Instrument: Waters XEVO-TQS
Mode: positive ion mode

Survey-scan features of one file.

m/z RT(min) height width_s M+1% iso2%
144.216 2.42 2.4e6 11 - -
182.939 2.42 2.1e6 6 - -
157.145 2.44 3.3e6 9 - -
84.691 2.44 2.9e6 41 - -
74.642 2.44 2.4e6 13 - -
256.417 2.44 2.0e6 7 - -
132.567 2.44 1.7e6 9 - -
55.696 2.46 3.3e6 23 - -
141.015 2.46 3.0e6 23 - -
131.927 2.46 2.9e6 20 - -
115.477 2.46 2.3e6 8 - -
140.439 2.46 2.2e6 8 - -
84.755 2.47 3.0e6 27 - -
131.159 2.47 2.6e6 27 - -
97.492 2.47 2.6e6 16 - -
157.081 2.47 2.5e6 16 - -
178.650 2.47 2.5e6 10 - -
99.796 2.47 2.2e6 15 - -
166.681 2.47 2.1e6 10 - -
100.948 2.47 1.8e6 8 - -
218.974 2.49 3.6e6 51 - -
56.016 2.49 3.3e6 40 - -
182.683 2.49 2.9e6 13 - -
99.924 2.49 2.8e6 73 - -
129.878 2.49 2.6e6 12 - -
99.860 2.49 2.6e6 15 - -
170.842 2.49 2.6e6 8 - -
216.989 2.49 2.6e6 8 - -
118.357 2.49 2.2e6 16 - -
173.914 2.49 2.0e6 8 - -
150.360 2.51 2.6e6 14 - -
130.518 2.51 2.6e6 9 - -
87.635 2.51 2.5e6 7 - -
124.310 2.51 2.4e6 14 - -
171.098 2.51 2.4e6 8 - -
84.563 2.51 2.4e6 14 - -
75.090 2.52 2.6e6 7 - -
96.788 2.52 2.6e6 19 - -
113.173 2.52 2.5e6 10 - -
124.886 2.52 2.5e6 4 - -
